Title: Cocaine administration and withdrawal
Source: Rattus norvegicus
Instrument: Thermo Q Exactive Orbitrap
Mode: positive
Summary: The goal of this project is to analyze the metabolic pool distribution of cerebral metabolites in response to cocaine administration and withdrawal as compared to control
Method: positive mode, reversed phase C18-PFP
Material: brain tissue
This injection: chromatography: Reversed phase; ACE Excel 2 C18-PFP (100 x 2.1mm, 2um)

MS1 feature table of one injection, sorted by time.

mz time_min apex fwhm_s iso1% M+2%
190.1 1.33 9.7e4 2 17 -
269.2 1.33 9.5e4 2 20 -
749.5 1.33 6.6e4 3 31 -
260.3 1.33 6.0e4 2 - -
425.7 1.33 4.3e4 2 32 -
544.0 1.34 4.2e4 2 35 -
203.2 1.34 4.0e4 2 - -
206.1 1.34 3.8e4 6 - -
117.2 1.34 3.7e4 19 - -
278.1 1.35 7.7e4 2 - -
400.0 1.35 4.3e4 2 - -
268.0 1.35 3.4e4 2 - -
242.2 1.35 3.4e4 12 - -
361.1 1.36 9.6e4 2 33 -
510.1 1.36 6.0e4 3 33 -
221.0 1.36 4.6e4 4 - -
255.4 1.36 1.1e5 3 28 -
348.9 1.36 9.0e4 4 17 12
232.2 1.36 3.7e4 2 - -
481.5 1.36 2.8e4 3 - -
353.3 1.36 2.7e4 5 - -
309.1 1.36 2.7e4 2 - -
383.0 1.37 8.7e4 2 20 -
226.2 1.38 4.0e4 3 - -
311.1 1.38 3.7e4 2 - -
180.2 1.39 6.9e4 7 - -
218.1 1.39 5.6e4 2 - -
485.8 1.39 5.2e4 2 26 15
357.1 1.39 3.2e4 2 - -
199.1 1.39 2.9e4 21 - -
259.2 1.41 7.2e4 2 - -
208.1 1.41 5.1e4 2 - -
151.2 1.41 6.4e4 3 - -
176.2 1.41 5.8e4 2 - -
331.0 1.41 5.8e4 2 - -
219.1 1.41 3.7e4 2 - -
200.0 1.41 3.2e4 3 - -
247.1 1.42 3.0e4 2 - -
211.0 1.42 2.7e4 3 - -
468.3 1.43 1.2e5 2 - -
265.8 1.43 8.8e4 2 - -
312.6 1.43 8.0e4 3 - -
275.3 1.43 4.8e4 2 - -
205.1 1.43 4.1e4 7 - -
474.0 1.43 2.7e4 2 - -
268.1 1.43 1.2e5 2 - -
461.7 1.43 8.2e4 2 - -
223.2 1.43 8.0e4 2 - -
299.9 1.43 5.5e4 4 32 20
248.9 1.43 5.2e4 2 - -
468.9 1.43 3.4e4 4 - -
191.9 1.44 1.0e5 3 - -
193.0 1.45 4.7e4 3 - -
700.1 1.45 3.1e4 3 45 -
406.1 1.45 2.8e4 4 - -
406.7 1.45 1.2e5 3 22 -
236.0 1.45 5.5e4 2 - -
424.0 1.45 3.7e4 2 - -
237.1 1.45 3.4e4 3 - -
475.9 1.45 2.8e4 2 - -
333.5 1.45 2.8e4 2 - -
105.2 1.46 7.2e4 2 - -
220.1 1.47 8.8e4 2 - -
114.3 1.47 7.3e4 2 - -
151.2 1.47 4.5e4 2 - -
115.2 1.47 3.3e4 2 - -
200.2 1.47 3.2e4 2 - -
208.1 1.47 3.2e4 3 - -
391.1 1.47 3.1e4 2 - -
146.2 1.47 2.9e4 2 - -
350.9 1.47 2.8e4 1 - -
130.3 1.47 2.7e4 2 - -
194.9 1.48 4.9e4 3 - -
566.9 1.48 3.6e4 2 21 -
215.1 1.48 3.2e4 3 - -
176.2 1.48 3.0e4 2 - -
552.8 1.48 1.1e5 2 - -
138.2 1.48 5.2e4 2 - -
667.2 1.48 3.5e4 2 69 -
819.6 1.48 3.4e4 1 72 -
566.4 1.48 3.0e4 2 - -
317.3 1.48 2.9e4 2 - -
303.0 1.48 2.7e4 2 - -
698.6 1.48 2.7e4 2 - -
536.2 1.49 9.9e4 2 - -
89.3 1.49 8.2e4 2 - -
479.6 1.49 3.7e4 5 26 -
804.8 1.49 3.7e4 2 - -
226.9 1.49 3.1e4 2 - -
330.0 1.49 2.8e4 2 - -
414.8 1.49 2.6e4 2 - -
561.5 1.50 6.2e4 2 - -
191.0 1.50 3.8e4 4 - -
192.0 1.50 1.1e5 3 - -
297.0 1.50 3.2e4 2 - -
220.5 1.51 4.9e4 2 - -
105.2 1.52 3.8e4 12 - -
375.1 1.52 3.2e4 2 34 -
391.1 1.52 2.9e4 2 32 -
380.0 1.52 8.1e4 1 - -
438.2 1.52 2.9e4 2 21 -
255.6 1.53 8.7e4 2 - -
257.2 1.53 6.7e4 2 23 -
510.0 1.53 6.0e4 3 - -
276.1 1.53 3.3e4 6 - -
397.1 1.53 3.1e4 2 34 -
541.8 1.53 2.8e4 1 - -
405.4 1.54 8.1e4 1 - -
540.2 1.54 5.5e4 2 34 -
146.2 1.54 5.3e4 3 - -
223.2 1.54 4.7e4 6 - -
205.1 1.54 3.9e4 20 - -
140.2 1.55 4.8e4 2 - -
236.1 1.55 3.0e4 2 - -
178.1 1.56 1.2e5 2 - -
284.0 1.56 4.3e4 2 - -
318.1 1.56 3.5e4 2 - -
131.2 1.56 3.3e4 17 - -
179.2 1.56 3.0e4 2 - -
335.0 1.56 2.7e4 2 - -
271.1 1.56 6.0e4 2 21 28
127.2 1.56 5.2e4 11 - -
237.1 1.56 4.8e4 2 - -
455.6 1.56 3.7e4 2 - -
310.2 1.57 5.4e4 5 - -
364.1 1.57 3.3e4 14 - -
194.2 1.58 1.2e5 3 - -
243.3 1.58 5.5e4 2 - -
189.1 1.58 4.5e4 4 - -
255.3 1.58 3.9e4 3 - -
485.3 1.58 3.4e4 2 42 -
586.7 1.58 3.1e4 3 23 -
226.2 1.58 5.9e4 2 - -
504.4 1.58 5.4e4 2 29 -
472.8 1.58 3.9e4 2 - -
586.2 1.58 3.6e4 2 - -
190.2 1.58 3.2e4 4 - -
390.9 1.58 2.7e4 4 40 -
95.6 1.60 1.0e5 12 - -
221.1 1.60 3.8e4 3 - -
378.0 1.60 3.1e4 6 - -
259.1 1.61 3.7e4 2 - -
655.0 1.61 2.9e4 2 44 -
239.1 1.62 6.5e4 2 - -
153.1 1.62 5.3e4 19 - -
456.1 1.62 4.8e4 5 31 -
339.2 1.62 3.3e4 2 - -
227.8 1.62 7.5e4 2 - -
253.1 1.62 7.5e4 2 20 -
427.3 1.62 3.6e4 2 18 -
264.1 1.63 6.0e4 3 30 -
164.1 1.63 5.5e4 4 - -
311.2 1.63 4.0e4 2 - -
233.5 1.63 3.0e4 4 - -
168.2 1.64 8.7e4 3 - -
215.0 1.64 4.2e4 6 - -
178.3 1.65 3.3e4 3 - -
145.2 1.65 9.8e4 19 - -
144.2 1.65 6.9e4 2 - -
298.0 1.65 4.9e4 2 - -
302.2 1.65 2.9e4 2 - -
411.9 1.67 8.1e4 2 - -
218.1 1.67 4.7e4 3 - -
232.1 1.67 2.7e4 3 - -
130.2 1.67 3.2e4 18 - -
148.1 1.67 2.9e4 19 - -
293.1 1.67 2.8e4 4 - -
319.3 1.67 2.7e4 6 - -
217.1 1.69 6.9e4 6 - -
259.1 1.69 6.9e4 2 23 25
423.3 1.69 3.8e4 2 - -
80.3 1.69 2.9e4 18 - -
100.2 1.70 6.8e4 2 - -
366.2 1.70 1.1e5 2 26 14
150.1 1.70 8.0e4 2 - -
413.2 1.70 5.1e4 2 37 -
225.1 1.70 2.9e4 3 - -
416.1 1.71 5.7e4 4 - -
94.2 1.71 3.0e4 19 - -
83.0 1.71 2.9e4 2 - -
165.0 1.71 2.7e4 17 - -
243.3 1.72 1.2e5 2 - -
220.0 1.72 7.1e4 2 - -
505.6 1.72 5.1e4 2 - -
485.4 1.72 4.2e4 2 28 -
192.1 1.72 4.0e4 2 - -
384.8 1.72 4.9e4 2 - -
346.1 1.74 5.5e4 11 - -
520.0 1.74 3.3e4 2 - -
216.1 1.74 9.1e4 2 - -
301.0 1.74 8.9e4 2 21 -
249.1 1.74 7.5e4 2 - -
147.1 1.74 2.7e4 18 - -
305.8 1.75 5.9e4 1 17 -
195.1 1.76 9.2e4 13 - -
119.2 1.76 4.3e4 19 - -
201.1 1.77 6.2e4 3 - -
184.1 1.77 4.4e4 3 - -
202.0 1.77 3.8e4 18 - -
228.1 1.77 3.3e4 3 - -
204.2 1.77 3.3e4 6 - -
357.9 1.77 3.3e4 3 36 -
200.1 1.77 2.7e4 17 - -
488.4 1.77 3.4e4 2 - -
237.1 1.78 3.1e4 2 - -
103.2 1.79 3.0e4 20 - -
458.0 1.79 3.0e4 4 - -
333.2 1.79 3.2e4 2 - -
185.2 1.80 7.3e4 6 - -
257.1 1.81 7.8e4 2 - -
279.1 1.81 4.9e4 2 - -
505.8 1.81 3.4e4 2 - -
155.2 1.81 2.7e4 20 - -
239.1 1.82 5.0e4 2 - -
161.1 1.82 3.3e4 18 - -
385.5 1.82 2.8e4 3 - -
218.1 1.82 6.9e4 3 - -
544.0 1.82 3.9e4 3 - -
507.6 1.82 3.7e4 3 - -
586.8 1.83 8.1e4 1 16 -
341.9 1.83 7.2e4 2 19 22
234.0 1.83 6.5e4 3 - -
235.0 1.83 3.8e4 2 - -
287.0 1.83 3.1e4 3 - -
95.1 1.83 2.9e4 4 - -
172.3 1.84 1.1e5 2 - -
128.3 1.84 6.7e4 2 - -
345.4 1.84 5.5e4 3 - -
390.1 1.84 3.4e4 3 - -
336.9 1.84 4.9e4 3 - -
83.0 1.84 2.8e4 5 - -
226.1 1.85 7.8e4 4 - -
246.3 1.85 3.7e4 3 - -
257.7 1.85 3.4e4 3 - -
254.9 1.85 2.9e4 3 - -
578.6 1.85 2.7e4 2 - -
225.9 1.86 1.1e5 2 - -
227.0 1.86 7.3e4 2 - -
243.2 1.86 6.0e4 2 - -
296.9 1.86 5.6e4 2 - -
713.6 1.86 5.4e4 1 - -
244.0 1.86 3.8e4 4 - -
406.7 1.86 3.3e4 4 - -
283.0 1.86 3.2e4 2 - -
333.8 1.86 6.5e4 3 36 -
265.0 1.86 3.9e4 2 - -
382.0 1.86 3.7e4 2 - -
264.0 1.86 3.6e4 2 - -
441.7 1.87 7.8e4 2 - -
251.1 1.87 5.8e4 2 - -
277.1 1.88 6.1e4 2 21 -
203.1 1.89 6.0e4 2 - -
95.2 1.89 4.8e4 7 - -
250.3 1.89 3.1e4 10 - -
550.4 1.89 3.5e4 3 - -
331.1 1.89 2.7e4 2 - -
404.1 1.90 5.5e4 3 40 21
398.1 1.91 3.4e4 3 - -
160.1 1.91 2.9e4 4 - -
490.1 1.91 2.7e4 3 - -
418.1 1.91 7.3e4 3 29 -
478.8 1.91 5.2e4 2 35 13
364.6 1.91 4.0e4 2 - -
129.2 1.91 3.3e4 26 - -
257.1 1.92 1.2e5 2 - -
428.6 1.92 4.8e4 3 - -
80.3 1.92 3.0e4 19 - -
551.0 1.93 9.5e4 2 28 -
384.8 1.93 6.5e4 2 - -
116.2 1.93 1.2e5 49 - -
352.1 1.93 6.6e4 6 - -
127.2 1.93 3.6e4 19 - -
183.1 1.93 3.5e4 18 - -
148.1 1.93 3.5e4 20 - -
362.1 1.93 2.8e4 4 - -
195.2 1.94 1.0e5 8 - -
269.1 1.94 9.5e4 2 18 -
343.2 1.94 9.0e4 2 - -
223.1 1.94 7.1e4 4 - -
216.2 1.94 3.5e4 5 - -
402.4 1.94 2.7e4 5 - -
189.1 1.95 9.5e4 2 - -
382.2 1.95 4.3e4 2 28 -
226.2 1.95 3.4e4 3 - -
219.2 1.95 3.0e4 3 - -
212.1 1.95 1.1e5 6 - -
298.1 1.95 5.1e4 3 - -
246.1 1.95 3.9e4 2 - -
351.4 1.95 3.2e4 2 - -
536.0 1.95 2.9e4 3 - -
164.2 1.96 4.0e4 18 - -
263.9 1.96 3.8e4 2 - -
176.1 1.96 3.4e4 3 - -
150.1 1.97 9.9e4 2 - -
434.4 1.97 9.1e4 2 - -
249.2 1.97 8.6e4 9 - -
234.0 1.97 4.5e4 8 - -
290.0 1.97 3.9e4 2 32 -
149.2 1.97 3.3e4 30 - -
231.2 1.97 3.0e4 2 - -
165.1 1.98 4.0e4 17 - -
435.1 1.98 3.2e4 3 - -
524.7 1.98 2.8e4 4 - -
532.4 1.98 2.7e4 2 31 -
452.0 1.99 6.0e4 4 - -
594.0 2.00 1.0e5 2 28 -
280.9 2.00 9.8e4 2 20 -
601.7 2.00 1.2e5 2 - -
460.9 2.00 1.2e5 2 33 22
492.2 2.00 7.3e4 2 32 -
242.2 2.00 5.8e4 3 - -
319.1 2.00 5.2e4 2 - -
361.4 2.00 3.5e4 3 - -
562.8 2.00 3.0e4 2 30 -
710.7 2.00 2.9e4 3 - -
576.8 2.02 7.7e4 3 - -
184.2 2.02 6.4e4 2 - -
382.0 2.02 6.4e4 2 - -
520.0 2.02 3.8e4 2 46 -
630.6 2.03 8.2e4 3 20 -
749.2 2.03 4.7e4 2 - -
378.9 2.03 3.6e4 2 - -
741.8 2.03 3.5e4 1 - -
769.0 2.03 2.7e4 3 - -
386.1 2.03 9.6e4 3 22 -
380.2 2.03 6.1e4 3 42 -
756.6 2.03 2.7e4 3 49 -
446.9 2.03 2.7e4 3 - -
342.0 2.04 1.1e5 2 23 -
257.1 2.04 7.1e4 2 - -
545.9 2.04 6.1e4 3 22 -
201.0 2.04 4.1e4 10 - -
579.0 2.04 3.9e4 3 48 -
363.8 2.04 3.5e4 4 - -
232.1 2.05 7.9e4 2 - -
264.0 2.05 4.1e4 2 - -
428.0 2.05 3.6e4 3 - -
233.2 2.05 3.4e4 3 - -
231.1 2.05 2.9e4 3 - -
212.1 2.05 1.0e5 3 - -
420.0 2.05 9.3e4 3 14 -
229.1 2.05 6.9e4 3 - -
665.9 2.05 6.1e4 2 34 -
213.0 2.05 5.1e4 4 - -
351.3 2.05 3.7e4 2 - -
315.1 2.05 3.4e4 2 - -
230.0 2.05 2.8e4 4 - -
210.0 2.06 1.2e5 2 - -
598.0 2.06 3.7e4 2 - -
293.2 2.06 3.3e4 4 - -
551.0 2.07 6.1e4 3 30 -
261.1 2.07 4.2e4 2 - -
293.5 2.07 3.3e4 3 - -
457.6 2.07 2.8e4 3 - -
290.3 2.07 2.8e4 3 - -
624.7 2.08 3.2e4 4 - -
746.5 2.08 2.9e4 2 - -
657.5 2.08 3.4e4 3 23 -
577.2 2.08 3.3e4 2 28 -
645.6 2.09 7.9e4 2 27 -
509.6 2.09 5.1e4 2 - -
416.7 2.09 3.6e4 2 - -
692.6 2.09 3.3e4 3 - -
95.5 2.10 1.1e5 14 - -
368.0 2.10 1.1e5 2 - -
626.0 2.10 1.1e5 4 37 -
555.3 2.10 5.6e4 2 - -
646.1 2.10 4.8e4 3 - -
468.7 2.10 5.6e4 1 - -
204.2 2.10 3.3e4 18 - -
374.3 2.11 3.4e4 2 - -
295.1 2.12 5.3e4 3 31 -
610.6 2.12 3.6e4 2 - -
357.1 2.12 3.4e4 2 - -
553.2 2.12 2.7e4 2 - -
374.8 2.12 5.5e4 2 - -
380.4 2.12 3.0e4 3 - -
393.2 2.13 3.2e4 2 - -
152.2 2.14 4.8e4 19 - -
280.0 2.14 3.7e4 4 - -
258.9 2.14 3.6e4 4 - -
218.1 2.14 3.0e4 10 - -
253.2 2.15 1.0e5 2 - -
288.1 2.15 3.5e4 5 - -
228.3 2.15 3.4e4 8 - -
588.3 2.16 2.9e4 1 - -
418.1 2.17 1.1e5 2 - -
301.4 2.17 5.0e4 3 29 -
424.3 2.17 3.0e4 2 - -
300.4 2.18 8.3e4 2 - -
436.0 2.18 5.9e4 2 - -
192.2 2.18 4.8e4 2 - -
193.2 2.18 4.3e4 3 - -
269.9 2.18 4.0e4 2 - -
743.2 2.18 3.0e4 2 - -
875.1 2.18 2.7e4 2 - -
404.0 2.18 2.7e4 2 - -
397.9 2.19 5.4e4 2 27 -
95.1 2.19 5.0e4 5 - -
318.0 2.19 4.1e4 3 - -
